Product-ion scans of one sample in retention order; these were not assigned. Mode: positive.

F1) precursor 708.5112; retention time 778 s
708.506   118, 706.482   54, 670.078   50, 665.457   109, 664.459   314, 663.522   86, 663.455   556, 639.499   107, 637.746   41, 609.401   152, 608.396   372, 607.913   44, 607.389   999, 606.737   47, 606.174   42, 553.331   45, 552.332   368, 552.090   55, 551.329   757, 532.448   49, 497.337   45, 497.059   69, 496.269   149, 495.266   619, 439.203   97, 438.362   51, 382.376   47, 337.668   44, 270.128   45, 264.263   48, 232.138   42, 186.077   42, 185.080   48, 184.074   48, 121.062   47, 80.947   40

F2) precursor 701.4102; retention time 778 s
701.403   317, 699.641   45, 699.530   51, 699.457   44, 698.920   60, 698.602   42, 698.442   72, 697.602   46, 694.026   55, 686.421   38, 603.549   49, 580.546   47, 559.343   55, 543.407   53, 495.274   49, 479.054   67, 449.297   42, 383.321   41, 337.149   42, 331.182   58, 330.264   54, 311.297   35, 294.317   53, 195.133   56, 186.072   50, 185.079   65, 184.108   51, 184.073   999, 124.999   55, 107.980   82, 47.074   36

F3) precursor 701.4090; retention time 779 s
701.416   179, 699.518   52, 698.666   52, 698.521   49, 697.550   56, 685.559   42, 684.549   50, 638.460   51, 633.497   45, 630.459   46, 603.528   42, 561.527   49, 557.418   41, 551.338   42, 548.475   68, 540.382   42, 515.486   55, 496.253   55, 465.361   42, 379.951   81, 369.345   49, 297.285   59, 287.291   60, 250.145   52, 249.224   65, 205.110   47, 184.074   999, 184.046   48, 184.011   58, 181.081   70, 177.120   57, 163.002   43, 124.998   82, 94.992   63, 89.058   70, 86.094   94

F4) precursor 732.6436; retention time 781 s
729.744   133, 728.752   122, 689.561   157, 688.569   269, 687.564   899, 687.156   147, 686.557   180, 674.717   192, 670.730   133, 665.627   126, 663.570   147, 617.617   152, 614.673   133, 607.502   246, 592.606   187, 591.631   124, 589.629   171, 575.611   192, 573.587   115, 559.632   126, 538.553   136, 525.704   124, 478.440   126, 419.327   166, 379.345   112, 370.411   122, 251.187   112, 251.162   112, 211.089   115, 185.106   115, 184.104   999, 173.144   154, 164.036   115, 157.145   131, 128.170   124, 86.108   140

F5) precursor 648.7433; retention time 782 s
648.740   139, 646.860   65, 646.761   125, 646.623   99, 645.741   73, 634.762   69, 632.737   68, 631.720   60, 630.785   81, 630.726   80, 629.729   66, 617.710   80, 616.717   72, 590.745   89, 522.136   91, 511.250   83, 389.236   56, 370.434   85, 347.391   69, 292.348   56, 284.341   65, 283.335   80, 282.334   215, 277.275   58, 266.322   80, 265.322   148, 264.317   999, 263.184   57, 252.313   204, 247.286   60, 191.093   106, 176.795   72, 170.845   69, 168.130   68, 97.078   61, 97.017   64

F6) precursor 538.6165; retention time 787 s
536.714   72, 536.579   107, 535.594   68, 493.577   85, 493.515   109, 486.583   81, 424.451   89, 391.274   87, 311.347   122, 284.330   124, 283.331   153, 282.327   204, 280.308   90, 275.912   89, 267.045   64, 265.320   298, 264.316   999, 257.828   77, 256.309   74, 253.052   94, 252.312   89, 249.931   85, 239.279   147, 239.187   87, 233.077   77, 224.278   98, 202.852   119, 190.064   98, 184.106   173, 176.094   141, 160.065   98, 158.992   70, 155.108   128, 150.879   124, 137.835   83, 129.119   75

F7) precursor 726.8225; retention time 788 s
726.816   89, 722.922   25, 704.691   23, 688.696   58, 687.689   79, 687.023   38, 686.790   28, 686.686   513, 685.784   25, 685.680   999, 675.151   24, 668.771   23, 668.716   24, 667.724   111, 666.726   222, 665.873   27, 661.878   26, 611.700   27, 608.606   32, 585.695   29, 561.704   23, 544.692   23, 543.682   48, 542.687   158, 495.465   27, 492.681   23, 444.762   28, 337.895   25, 319.335   27, 261.244   29, 185.149   25, 157.193   24, 151.850   27, 147.034   58, 137.184   24, 93.101   33

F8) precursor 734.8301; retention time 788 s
732.818   66, 731.836   54, 695.715   90, 695.580   51, 607.611   62, 597.700   175, 592.704   46, 591.740   44, 590.733   42, 589.560   51, 575.712   190, 552.534   50, 496.510   42, 489.711   41, 481.487   46, 453.524   42, 314.077   53, 289.260   42, 266.265   45, 247.224   42, 205.178   41, 186.139   46, 185.143   40, 184.167   88, 184.138   999, 164.066   147, 147.042   44, 144.163   46, 135.167   47, 121.006   82, 116.986   58, 114.090   51, 110.106   44, 109.098   49, 104.852   42, 95.113   44

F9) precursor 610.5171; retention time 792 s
607.542   65, 591.687   64, 579.607   84, 577.626   81, 549.425   69, 438.472   200, 426.480   297, 425.475   999, 425.177   89, 407.451   73, 403.357   64, 400.266   68, 371.445   65, 351.427   73, 333.406   108, 315.888   71, 313.333   70, 298.248   79, 285.069   70, 281.105   81, 275.249   84, 265.323   81, 265.298   70, 260.103   66, 247.208   66, 224.049   65, 217.158   68, 184.105   305, 173.056   114, 168.006   69, 165.160   66, 155.039   115, 151.109   69, 123.134   81, 106.068   187, 98.985   96

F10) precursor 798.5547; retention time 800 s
798.558   128, 796.592   116, 795.330   66, 794.738   83, 781.466   74, 739.471   86, 738.499   166, 737.472   89, 736.478   70, 660.613   95, 659.596   96, 649.004   69, 561.426   67, 549.508   70, 538.566   65, 536.510   65, 530.362   65, 383.951   66, 377.073   65, 374.095   80, 295.226   77, 286.189   72, 284.185   72, 260.001   69, 248.258   66, 243.210   72, 186.163   69, 186.080   74, 185.887   63, 185.089   72, 185.068   75, 184.072   999, 162.951   69, 138.179   94, 124.998   117, 86.092   90

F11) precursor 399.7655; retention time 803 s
388.255   222, 388.226   125, 379.273   135, 370.759   141, 370.249   127, 335.167   258, 332.214   121, 322.180   125, 319.963   137, 319.253   127, 310.182   125, 298.878   129, 294.158   135, 293.150   143, 279.297   119, 274.014   193, 272.072   119, 269.998   123, 264.277   177, 263.992   121, 256.001   352, 248.895   121, 246.068   119, 237.992   210, 225.831   129, 211.884   141, 198.959   127, 196.937   127, 188.916   117, 184.072   999, 163.152   163, 152.969   117, 143.095   139, 135.112   157, 95.081   137, 93.068   143

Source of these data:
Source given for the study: Homo sapiens
Mass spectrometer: maXis
Preparation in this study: Sputum-derived communities cultured in tubes, sectioned by depth, extracted with solvent; LC-MS/MS on a Bruker maXis.
Treatment: tobramycin
Material: sputum culture section
Title: 3D WinCF Tubes
